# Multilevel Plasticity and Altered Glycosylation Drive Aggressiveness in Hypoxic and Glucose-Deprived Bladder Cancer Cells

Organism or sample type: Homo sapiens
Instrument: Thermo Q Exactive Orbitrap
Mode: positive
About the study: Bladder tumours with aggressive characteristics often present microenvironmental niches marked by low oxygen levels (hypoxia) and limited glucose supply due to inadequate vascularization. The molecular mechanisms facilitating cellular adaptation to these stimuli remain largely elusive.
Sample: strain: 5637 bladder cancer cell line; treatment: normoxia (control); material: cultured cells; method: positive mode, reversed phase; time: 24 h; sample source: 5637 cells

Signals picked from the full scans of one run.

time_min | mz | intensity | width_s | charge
15.56 | 339.904 | 4.2e5 | 8 | -
15.58 | 111.021 | 1.0e6 | 13 | -
15.58 | 139.988 | 9.0e5 | 13 | -
15.58 | 156.991 | 6.1e5 | 14 | -
15.60 | 90.526 | 6.5e6 | 36 | -
15.60 | 271.916 | 2.1e6 | 19 | 1
15.60 | 317.115 | 3.8e5 | 10 | -
15.60 | 190.979 | 3.8e5 | 10 | -
15.60 | 121.958 | 3.7e5 | 7 | -
15.62 | 81.521 | 5.9e6 | 32 | -
15.62 | 301.141 | 2.7e6 | 16 | 1
15.62 | 89.009 | 1.4e6 | 40 | -
15.62 | 178.991 | 5.2e5 | 11 | -
15.64 | 110.020 | 1.2e7 | 27 | -
15.64 | 145.035 | 5.7e6 | 17 | 1
15.64 | 144.982 | 5.5e6 | 13 | 1
15.64 | 89.507 | 5.3e6 | 6 | 1
15.64 | 110.522 | 9.7e5 | 10 | -
15.64 | 82.014 | 6.9e5 | 36 | -
15.64 | 165.983 | 5.7e5 | 15 | -
15.64 | 205.972 | 4.6e5 | 7 | -
15.64 | 125.964 | 4.6e5 | 25 | -
15.64 | 300.920 | 4.1e5 | 20 | -
15.67 | 194.966 | 5.3e6 | 9 | 1
15.67 | 166.971 | 1.8e6 | 6 | -
15.67 | 109.023 | 7.6e5 | 9 | -
15.69 | 203.976 | 1.3e6 | 14 | -
15.69 | 222.961 | 9.5e5 | 15 | -
15.69 | 140.951 | 6.1e5 | 29 | -
15.69 | 82.023 | 4.5e5 | 30 | -
15.71 | 154.990 | 2.1e7 | 30 | -
15.71 | 231.971 | 1.5e6 | 16 | -
15.71 | 138.995 | 7.6e5 | 32 | -
15.71 | 162.071 | 6.9e5 | 14 | -
15.73 | 143.040 | 4.5e7 | 21 | 1
15.73 | 246.946 | 7.1e5 | 19 | -
15.75 | 102.013 | 1.2e7 | 9 | -
15.75 | 215.993 | 4.6e5 | 17 | -
15.77 | 247.943 | 3.1e6 | 19 | -
15.77 | 219.948 | 1.7e6 | 21 | -
15.79 | 141.959 | 8.1e6 | 14 | -
15.79 | 171.993 | 4.5e6 | 7 | -
15.79 | 144.024 | 8.6e5 | 30 | -
15.79 | 147.034 | 3.7e5 | 27 | -
15.81 | 158.003 | 1.3e6 | 28 | -
15.81 | 155.994 | 9.0e5 | 29 | -
15.81 | 193.065 | 6.7e5 | 33 | -
15.81 | 155.991 | 4.5e5 | 29 | -
15.83 | 110.522 | 9.4e5 | 17 | -
15.83 | 183.989 | 5.5e5 | 34 | -
15.83 | 90.009 | 4.9e5 | 17 | -
15.85 | 152.995 | 1.4e6 | 30 | -
15.87 | 89.507 | 7.4e6 | 21 | -
15.91 | 246.935 | 8.5e5 | 26 | -
15.91 | 195.925 | 7.0e5 | 26 | -
15.91 | 99.014 | 5.7e5 | 44 | -
15.93 | 214.040 | 6.0e5 | 22 | -
15.93 | 88.510 | 5.4e5 | 37 | -
15.95 | 89.507 | 7.6e6 | 21 | -
15.95 | 169.977 | 3.9e6 | 25 | 1
15.95 | 111.985 | 9.6e5 | 27 | -
15.98 | 171.993 | 1.6e7 | 25 | 1
15.98 | 199.988 | 7.7e5 | 35 | -
16.00 | 148.977 | 7.4e6 | 10 | -
16.00 | 275.889 | 1.3e6 | 41 | -
16.00 | 169.998 | 8.9e5 | 24 | -
16.02 | 113.966 | 7.2e5 | 6 | -
16.02 | 149.956 | 4.6e5 | 21 | -
16.02 | 130.970 | 4.6e5 | 6 | -
16.16 | 148.977 | 8.6e6 | 35 | -
16.67 | 141.959 | 1.3e7 | 58 | -
16.67 | 148.977 | 6.1e6 | 29 | -
16.90 | 141.959 | 1.3e7 | 22 | -
17.27 | 148.977 | 4.8e6 | 14 | -
17.44 | 148.977 | 4.8e6 | 37 | -
17.54 | 511.472 | 6.8e5 | 5 | 1
17.54 | 497.456 | 5.2e5 | 5 | -
